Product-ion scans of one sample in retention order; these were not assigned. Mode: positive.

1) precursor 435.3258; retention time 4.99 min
67.0547 / 23
69.0704 / 31
81.0703 / 61
83.0858 / 20
93.0704 / 37
95.0859 / 100
105.0702 / 28
107.0858 / 85
109.1014 / 84
119.0857 / 88
121.1012 / 69
123.1173 / 30
133.1011 / 79
135.1169 / 54
145.1013 / 44
147.1168 / 68
149.1326 / 45
159.1166 / 57
161.1322 / 38
163.1481 / 23
171.1167 / 23
173.1321 / 71
175.1477 / 57
185.1326 / 36
187.1479 / 41
189.1636 / 35
199.1475 / 33
201.1634 / 73
203.1792 / 22
213.1636 / 41
215.1792 / 30
227.1796 / 24
253.1944 / 19
267.2103 / 20
389.3202 / 60
435.3255 / 41

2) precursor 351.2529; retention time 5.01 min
55.0548 / 9
57.0341 / 9
67.0547 / 52
69.0703 / 25
79.0546 / 37
81.0703 / 85
83.0858 / 17
91.0546 / 32
93.0702 / 85
95.0857 / 63
97.1012 / 7
105.0699 / 54
107.0856 / 60
109.1012 / 26
119.0854 / 78
121.1012 / 49
131.0853 / 20
133.1011 / 84
135.1166 / 66
143.0858 / 8
145.1012 / 39
147.1167 / 94
149.1323 / 49
157.1004 / 8
159.1164 / 39
161.1325 / 67
171.1169 / 27
173.1320 / 27
175.1479 / 25
185.1323 / 24
187.1481 / 9
199.1470 / 7
241.1946 / 24
259.2054 / 100
260.2080 / 9
335.9567 / 8

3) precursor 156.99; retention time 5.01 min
74.9380 / 33
78.9974 / 4
92.9484 / 11
97.0078 / 10
106.9921 / 22
115.9641 / 100
125.0025 / 30
133.9745 / 21

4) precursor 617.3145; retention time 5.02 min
329.1564 / 16
385.1834 / 11
473.1993 / 100
474.2004 / 10
617.3121 / 6

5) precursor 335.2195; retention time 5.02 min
57.0341 / 3
57.0705 / 4
81.0703 / 6
93.0704 / 5
95.0862 / 6
130.9513 / 4
131.0860 / 5
155.9969 / 4
335.2191 / 100

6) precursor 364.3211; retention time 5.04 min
88.0761 / 7
91.0546 / 100
102.0917 / 4
118.0865 / 6
242.2473 / 12
254.2479 / 3
256.2633 / 50
257.2665 / 3
272.2583 / 32
364.3208 / 28

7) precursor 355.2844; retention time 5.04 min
55.0549 / 23
57.0341 / 16
57.0706 / 71
67.0549 / 42
69.0705 / 53
71.0861 / 85
79.0545 / 10
81.0704 / 85
83.0860 / 41
85.0651 / 5
85.1016 / 27
91.0545 / 4
93.0702 / 18
95.0859 / 100
97.1016 / 38
105.0701 / 6
107.0857 / 23
109.1014 / 47
111.0806 / 8
111.1172 / 11
119.0857 / 10
121.1014 / 15
123.0807 / 3
123.1168 / 27
125.0960 / 3
133.1012 / 13
135.1172 / 5
137.1325 / 11
141.1274 / 20
147.1167 / 12
149.1326 / 5
155.1433 / 20
163.1484 / 4
218.8691 / 3
258.8634 / 4
308.9003 / 12

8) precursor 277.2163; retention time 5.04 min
55.0549 / 21
57.0705 / 10
63.9531 / 17
67.0548 / 45
69.0705 / 26
71.0861 / 10
79.0547 / 50
81.0703 / 60
83.0859 / 19
91.0546 / 16
93.0703 / 100
95.0497 / 9
95.0859 / 44
97.1016 / 8
99.0809 / 9
105.0701 / 21
107.0858 / 58
109.0653 / 8
109.1014 / 30
111.0808 / 17
119.0857 / 23
121.1013 / 53
123.1168 / 7
131.0854 / 7
133.1012 / 22
135.1168 / 50
137.0595 / 10
145.1010 / 7
147.1167 / 21
149.1323 / 29
151.1119 / 11
161.1324 / 18
163.1482 / 10
165.1275 / 9
259.2062 / 9
277.2159 / 42

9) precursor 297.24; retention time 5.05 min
55.0184 / 7
55.0550 / 37
57.0705 / 21
67.0548 / 80
69.0705 / 67
71.0497 / 8
71.0861 / 34
79.0549 / 33
81.0704 / 100
82.0736 / 7
83.0496 / 7
83.0861 / 50
84.0895 / 6
85.0651 / 7
85.1015 / 26
93.0704 / 45
95.0495 / 7
95.0859 / 90
96.0894 / 7
97.0650 / 8
97.1014 / 60
99.0807 / 19
105.0702 / 7
107.0858 / 43
109.0657 / 7
109.1014 / 50
111.0804 / 9
113.0961 / 8
121.1014 / 34
123.1170 / 25
125.0962 / 30
133.1015 / 32
135.1167 / 29
147.1168 / 10
149.1323 / 8
261.2205 / 8

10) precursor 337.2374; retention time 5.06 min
55.0549 / 22
57.0341 / 7
57.0706 / 3
65.9167 / 3
67.0548 / 39
69.0705 / 25
71.0498 / 6
79.0547 / 60
81.0703 / 69
83.0859 / 14
85.0652 / 4
91.0546 / 21
93.0702 / 100
94.0737 / 3
95.0496 / 3
95.0858 / 57
97.0652 / 5
97.1014 / 7
99.0809 / 3
105.0702 / 20
107.0858 / 60
109.0649 / 4
109.1014 / 19
117.0702 / 7
119.0857 / 23
121.1013 / 55
123.1169 / 7
129.0699 / 3
131.0857 / 7
133.1010 / 14
135.1168 / 33
145.1010 / 6
147.1168 / 14
149.1325 / 15
159.1171 / 4
171.1173 / 3

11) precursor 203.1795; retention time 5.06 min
55.0548 / 5
67.0547 / 6
69.0704 / 17
81.0703 / 51
83.0859 / 5
84.9601 / 9
91.0545 / 4
93.0703 / 8
95.0859 / 38
105.0701 / 35
107.0858 / 17
109.1014 / 29
119.0856 / 31
121.1013 / 16
123.1170 / 7
133.1011 / 47
135.1167 / 6
147.1167 / 100
148.1199 / 8
160.1244 / 7
161.1324 / 29
203.1793 / 66

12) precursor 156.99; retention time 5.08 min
74.9380 / 29
78.9975 / 4
92.9484 / 10
97.0079 / 8
106.9922 / 18
115.9642 / 100
125.0026 / 26
133.9746 / 20

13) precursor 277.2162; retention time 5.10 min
55.0185 / 6
55.0549 / 19
57.0705 / 6
63.9564 / 12
67.0548 / 40
69.0704 / 26
79.0547 / 50
81.0703 / 56
83.0860 / 18
91.0545 / 13
93.0702 / 100
95.0494 / 7
95.0858 / 48
97.0650 / 6
97.1016 / 7
105.0702 / 16
107.0858 / 70
109.0648 / 6
109.1013 / 23
111.0806 / 9
119.0857 / 22
121.1013 / 74
123.1168 / 7
131.0855 / 7
133.1011 / 23
135.1167 / 64
145.1011 / 8
147.1166 / 18
149.1323 / 33
159.1169 / 6
161.1324 / 11
163.1482 / 12
171.1160 / 6
175.1475 / 6
259.2058 / 7
277.2160 / 38

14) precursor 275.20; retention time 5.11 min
55.0549 / 20
67.0548 / 25
69.0705 / 24
79.0547 / 18
81.0704 / 40
83.0497 / 18
83.0859 / 12
91.0546 / 31
93.0703 / 34
95.0495 / 9
95.0858 / 30
97.0651 / 10
105.0701 / 51
107.0858 / 29
109.0652 / 22
109.1015 / 17
117.0698 / 10
119.0857 / 45
121.0650 / 18
121.1012 / 21
123.0805 / 17
131.0855 / 32
133.1012 / 60
135.0808 / 11
135.1169 / 10
145.1011 / 29
147.1167 / 63
149.0961 / 17
159.1168 / 29
161.1322 / 13
163.1117 / 12
171.1170 / 10
173.1325 / 15
201.1277 / 10
257.1898 / 20
275.2005 / 100

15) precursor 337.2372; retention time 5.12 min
55.0550 / 17
57.0341 / 3
65.9162 / 4
67.0549 / 41
69.0705 / 28
79.0547 / 64
81.0703 / 64
83.0496 / 4
83.0861 / 18
91.0546 / 19
93.0702 / 100
95.0859 / 52
97.0651 / 3
97.1014 / 8
105.0701 / 17
107.0858 / 59
109.0650 / 3
109.1013 / 17
117.0701 / 6
119.0857 / 23
121.1012 / 47
123.1166 / 3
131.0853 / 6
133.1013 / 16
135.1168 / 33
145.1009 / 8
147.1166 / 12
149.1322 / 13

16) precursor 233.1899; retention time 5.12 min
57.0705 / 4
177.1268 / 1
217.1586 / 15
218.1614 / 2
233.1899 / 100

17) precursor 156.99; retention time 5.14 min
74.9381 / 31
78.9975 / 3
92.9485 / 10
97.0079 / 8
106.9922 / 20
115.9642 / 100
125.0026 / 27
133.9746 / 20

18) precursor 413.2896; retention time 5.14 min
55.0548 / 16
57.0340 / 15
57.0704 / 12
67.0548 / 70
69.0704 / 24
71.0860 / 14
79.0547 / 34
81.0704 / 100
83.0857 / 16
91.0546 / 16
93.0702 / 62
95.0859 / 77
97.1015 / 12
99.0807 / 11
105.0699 / 19
107.0858 / 42
109.1014 / 38
117.0548 / 50
119.0855 / 13
121.1013 / 37
123.1168 / 12
131.0853 / 21
133.1011 / 15
135.1167 / 30
145.1008 / 17
147.1167 / 12
149.1326 / 22
159.1164 / 15
161.1321 / 15
163.1479 / 18
173.1319 / 12
175.1472 / 5
187.1474 / 6
243.2109 / 12
261.2214 / 14
413.2856 / 5

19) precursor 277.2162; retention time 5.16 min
55.0549 / 19
57.0706 / 8
63.9542 / 19
67.0548 / 38
69.0704 / 27
71.0861 / 8
79.0547 / 47
81.0703 / 53
83.0859 / 22
91.0546 / 17
93.0702 / 100
95.0858 / 45
97.0649 / 7
97.1015 / 7
105.0701 / 19
107.0857 / 65
109.1013 / 22
111.0807 / 10
119.0857 / 23
121.1012 / 57
123.1168 / 7
131.0856 / 7
133.1011 / 26
135.1167 / 69
137.0958 / 8
145.1008 / 9
147.1167 / 21
149.1324 / 29
151.1117 / 9
159.1167 / 7
161.1326 / 16
163.1481 / 10
171.1164 / 7
175.1478 / 6
259.2054 / 7
277.2159 / 28

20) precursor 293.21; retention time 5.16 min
55.0183 / 6
55.0548 / 10
57.0705 / 6
67.0548 / 18
69.0704 / 12
71.0860 / 10
79.0549 / 15
81.0703 / 21
83.0857 / 10
91.0544 / 9
93.0702 / 16
95.0494 / 19
95.0859 / 19
97.1008 / 4
105.0702 / 12
107.0856 / 17
109.0649 / 10
109.1014 / 14
119.0855 / 12
121.1009 / 8
123.0805 / 7
125.0961 / 7
131.0856 / 9
133.1008 / 16
135.1167 / 10
137.0958 / 13
145.1009 / 9
147.1166 / 13
149.0956 / 9
151.1113 / 20
159.1165 / 7
163.1113 / 11
173.1324 / 6
177.1270 / 6
275.1998 / 19
293.2106 / 100

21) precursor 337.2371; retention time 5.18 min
55.0549 / 21
57.0341 / 3
67.0548 / 54
69.0705 / 32
79.0547 / 62
81.0704 / 69
83.0860 / 15
91.0544 / 20
93.0702 / 100
95.0858 / 59
97.0651 / 5
97.1014 / 10
105.0701 / 20
107.0857 / 62
109.0650 / 3
109.1014 / 34
111.0807 / 3
117.0699 / 8
119.0855 / 20
121.1012 / 42
125.0966 / 3
131.0854 / 9
133.1013 / 24
135.1168 / 38
137.0965 / 4
145.1009 / 3
147.1168 / 13
149.1321 / 14
157.1008 / 3
159.1171 / 8
161.1328 / 4

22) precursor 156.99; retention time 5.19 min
74.9380 / 30
78.9975 / 3
92.9484 / 11
97.0079 / 8
106.9922 / 19
115.9642 / 100
125.0026 / 26
133.9746 / 20

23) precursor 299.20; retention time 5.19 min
57.0705 / 19
60.0450 / 19
69.0704 / 19
81.0704 / 51
83.0860 / 16
95.0860 / 32
97.1015 / 7
107.0857 / 8
109.1014 / 24
119.0855 / 8
121.0648 / 24
121.1014 / 16
123.0807 / 41
123.1169 / 28
135.0805 / 21
147.0803 / 80
159.0805 / 30
161.0959 / 18
163.0751 / 100
171.0804 / 8
173.0960 / 40
187.1118 / 20
188.1197 / 6
195.0650 / 40
197.0958 / 46
199.1114 / 15
200.1190 / 6
201.1274 / 14
211.1118 / 32
213.1270 / 46
225.1268 / 8
239.1431 / 55
257.1532 / 29
267.1741 / 33
281.1892 / 17
299.2003 / 32

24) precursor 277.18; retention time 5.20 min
55.0549 / 6
67.0548 / 10
69.0704 / 9
79.0547 / 12
81.0703 / 19
83.0860 / 5
91.0546 / 4
93.0702 / 22
95.0859 / 12
105.0702 / 5
107.0857 / 17
109.0650 / 6
109.1014 / 7
111.0443 / 11
119.0857 / 6
121.1012 / 16
133.1012 / 7
135.1168 / 17
137.0596 / 100
138.0629 / 4
147.1164 / 7
149.0960 / 3
149.1323 / 7
161.0959 / 5
161.1321 / 5
163.1115 / 3
171.1168 / 3
175.1116 / 5

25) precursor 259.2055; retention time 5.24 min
55.0549 / 6
64.0533 / 11
69.0704 / 7
81.0703 / 3
83.0860 / 6
93.0701 / 4
95.0857 / 7
105.0701 / 17
117.0700 / 33
119.0857 / 6
121.1012 / 3
129.0698 / 14
131.0854 / 32
133.1011 / 42
143.0854 / 14
145.1008 / 9
147.1165 / 9
157.1011 / 13
159.1166 / 100
160.1199 / 6
171.1167 / 25
173.1322 / 69
174.1357 / 4
185.1324 / 42
187.1489 / 3
199.1479 / 21
207.8759 / 6
225.8860 / 6
241.1947 / 11
259.2055 / 12

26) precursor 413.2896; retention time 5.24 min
55.0549 / 17
57.0341 / 13
57.0705 / 12
67.0548 / 82
69.0705 / 48
71.0860 / 11
79.0547 / 45
81.0703 / 100
83.0496 / 9
83.0860 / 21
85.0652 / 8
91.0545 / 17
93.0702 / 76
95.0858 / 89
97.0650 / 5
97.1014 / 12
99.0806 / 5
105.0701 / 12
107.0857 / 56
109.1014 / 44
117.0549 / 22
117.0698 / 9
119.0856 / 16
121.1012 / 50
123.1168 / 14
131.0856 / 18
133.1012 / 11
135.1168 / 36
145.1013 / 17
147.1165 / 11
149.1320 / 29
159.1166 / 14
161.1320 / 10
163.1480 / 13
173.1322 / 16
187.1481 / 8

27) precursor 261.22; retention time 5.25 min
55.0548 / 11
57.0706 / 9
67.0548 / 39
69.0705 / 16
71.0861 / 9
79.0547 / 55
81.0703 / 62
83.0860 / 13
91.0545 / 21
93.0702 / 100
95.0858 / 49
99.0806 / 9
105.0700 / 20
107.0857 / 77
109.1013 / 24
117.0702 / 10
119.0857 / 19
121.1012 / 74
123.1169 / 9
131.0854 / 25
133.1012 / 23
135.1167 / 54
145.1010 / 22
147.1168 / 20
149.1322 / 40
159.1167 / 23
160.1202 / 12
161.1325 / 20
163.1479 / 27
173.1322 / 19
174.1363 / 8
175.1489 / 8
177.1635 / 7
187.1481 / 12
243.2105 / 34
261.2209 / 46

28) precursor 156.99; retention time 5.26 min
74.9380 / 30
92.9484 / 10
97.0079 / 6
106.9922 / 15
115.9642 / 100
125.0026 / 21
133.9746 / 20

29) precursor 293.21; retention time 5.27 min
55.0549 / 22
57.0704 / 23
67.0547 / 23
69.0704 / 24
71.0860 / 7
79.0546 / 21
81.0704 / 41
83.0857 / 6
85.0652 / 17
91.0545 / 15
93.0701 / 22
95.0493 / 33
95.0859 / 31
97.0650 / 8
97.1014 / 16
105.0701 / 17
107.0861 / 26
109.0649 / 13
109.1013 / 8
119.0857 / 20
121.1009 / 15
125.0962 / 8
131.0859 / 9
133.1009 / 22
135.0806 / 8
135.1164 / 8
137.0960 / 100
145.1008 / 19
147.1169 / 7
149.0961 / 15
151.1116 / 32
163.1117 / 8
177.1271 / 7
191.1440 / 7
275.1994 / 16
293.2106 / 45

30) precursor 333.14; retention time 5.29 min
56.9654 / 6
131.0003 / 19
140.9845 / 15
143.0003 / 12
155.0001 / 12
157.0158 / 12
167.0001 / 15
169.0157 / 16
170.9946 / 12
174.0673 / 13
174.9901 / 44
177.0206 / 16
179.0000 / 6
179.0362 / 8
181.0156 / 11
182.9949 / 7
183.0316 / 11
185.0108 / 28
189.0056 / 56
191.0359 / 13
193.0153 / 6
195.0311 / 9
197.0108 / 10
199.0264 / 24
201.0052 / 13
203.0207 / 22
203.0375 / 7
205.0521 / 8
207.0315 / 8
209.0099 / 10
211.0259 / 8
215.0212 / 15
223.0255 / 8
225.0419 / 7
315.1630 / 100
316.1667 / 8

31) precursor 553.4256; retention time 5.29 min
55.0549 / 35
67.0549 / 52
69.0705 / 48
79.0547 / 28
81.0704 / 74
83.0860 / 34
93.0702 / 46
95.0859 / 100
97.1014 / 24
105.0700 / 35
107.0858 / 52
109.1015 / 57
119.0857 / 52
121.1014 / 44
123.1169 / 21
129.0696 / 24
131.0855 / 44
133.1012 / 61
135.1168 / 26
143.0854 / 30
145.1014 / 57
147.1170 / 35
149.1330 / 21
157.1010 / 50
159.1167 / 57
161.1316 / 23
169.1010 / 23
171.1168 / 48
173.1323 / 41
183.1168 / 31
185.1326 / 45
187.1479 / 23
197.1321 / 25
199.1482 / 35
213.1636 / 24
553.4294 / 31

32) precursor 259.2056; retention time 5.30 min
55.0549 / 8
57.0706 / 5
67.0548 / 6
69.0706 / 10
79.0545 / 5
81.0704 / 8
83.0859 / 6
91.0546 / 9
93.0703 / 8
95.0858 / 9
105.0702 / 26
107.0857 / 5
109.1011 / 3
117.0701 / 36
119.0858 / 19
121.1013 / 4
129.0699 / 18
131.0856 / 36
133.1012 / 49
134.1040 / 3
143.0854 / 22
145.1011 / 31
147.1168 / 21
157.1011 / 16
159.1168 / 100
160.1198 / 8
161.1322 / 9
171.1168 / 30
173.1323 / 66
174.1361 / 4
185.1324 / 40
186.1359 / 5
199.1479 / 23
213.1639 / 6
241.1949 / 17
259.2057 / 25

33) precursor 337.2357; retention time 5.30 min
55.0548 / 7
57.0705 / 4
67.0548 / 23
69.0704 / 15
71.0861 / 5
79.0547 / 18
81.0703 / 58
82.0736 / 5
83.0855 / 6
91.0546 / 8
93.0702 / 17
95.0859 / 38
97.1020 / 5
107.0857 / 10
109.1016 / 19
119.0856 / 6
121.1013 / 19
123.1170 / 16
131.0856 / 4
133.1017 / 14
135.1166 / 7
145.1011 / 4
147.1174 / 6
149.1329 / 5
153.0915 / 5
156.0497 / 4
161.1334 / 5
174.9869 / 5
178.9835 / 5
179.0128 / 4
192.9987 / 16
195.0993 / 21
203.0191 / 5
209.0461 / 4
264.7235 / 4
337.2343 / 100

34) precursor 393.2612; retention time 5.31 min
81.0703 / 5
93.0700 / 4
98.0967 / 100
115.0367 / 34
182.1534 / 17
311.1168 / 52
393.2603 / 52

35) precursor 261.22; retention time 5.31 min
55.0549 / 12
57.0706 / 14
67.0548 / 46
69.0704 / 19
71.0861 / 11
79.0547 / 56
81.0703 / 59
83.0859 / 13
85.0653 / 8
91.0545 / 19
93.0702 / 100
95.0858 / 53
99.0808 / 8
105.0700 / 19
107.0857 / 75
109.1013 / 23
117.0701 / 8
119.0857 / 23
121.1012 / 70
123.1165 / 8
131.0854 / 31
133.1011 / 25
135.1167 / 51
145.1010 / 25
147.1166 / 16
149.1323 / 37
159.1164 / 19
160.1196 / 8
161.1323 / 19
163.1479 / 20
173.1323 / 19
175.1480 / 7
177.1633 / 8
187.1478 / 13
243.2103 / 31
261.2210 / 42

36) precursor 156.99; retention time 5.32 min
74.9380 / 30
78.9974 / 3
92.9483 / 9
97.0078 / 6
106.9921 / 17
115.9641 / 100
125.0024 / 22
133.9744 / 21

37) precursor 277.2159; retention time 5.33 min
55.0548 / 11
57.0704 / 4
67.0547 / 22
69.0704 / 19
79.0546 / 56
81.0702 / 35
83.0858 / 12
91.0545 / 11
93.0701 / 100
94.0733 / 4
95.0858 / 27
97.1013 / 5
105.0700 / 12
107.0856 / 60
109.1012 / 15
119.0854 / 11
121.1011 / 58
123.1166 / 5
133.1010 / 13
135.1166 / 68
147.1163 / 9
149.1323 / 27
161.1322 / 6
163.1485 / 6
175.1478 / 3
277.2157 / 12

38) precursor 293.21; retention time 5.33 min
55.0549 / 8
57.0705 / 4
67.0547 / 6
69.0701 / 6
71.0858 / 4
79.0545 / 5
81.0704 / 8
83.0858 / 2
91.0543 / 2
93.0699 / 8
95.0494 / 16
95.0858 / 9
97.0650 / 2
97.1013 / 2
99.0805 / 2
105.0698 / 5
107.0860 / 8
109.1012 / 6
119.0855 / 6
121.1010 / 4
123.0805 / 2
133.1008 / 5
135.0799 / 2
135.1165 / 2
137.0960 / 2
145.1010 / 2
149.0958 / 6
151.1115 / 18
159.1162 / 2
161.0953 / 2
163.1113 / 5
165.1272 / 5
177.1271 / 2
223.1327 / 2
275.2003 / 4
293.2106 / 100

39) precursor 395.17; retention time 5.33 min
57.0704 / 4
81.0701 / 4
98.0966 / 100
115.0363 / 5
182.1536 / 15
311.1167 / 57
312.1198 / 4

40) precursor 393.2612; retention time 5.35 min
55.8915 / 3
115.0368 / 76
138.0246 / 2
149.0234 / 6
150.0263 / 4
153.1881 / 2
281.1367 / 4
320.3928 / 3
393.2608 / 100

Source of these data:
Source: Euphorbiaceae
MS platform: Q-Exactive Plus
Preparation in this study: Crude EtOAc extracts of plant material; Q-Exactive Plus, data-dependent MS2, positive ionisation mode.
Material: plant crude extract
Extract: ethyl acetate
Setting: New Caledonia
Method: Q-Exactive Plus, ddMS2, positive mode
Project: New Caledonian Euphorbiaceae part1
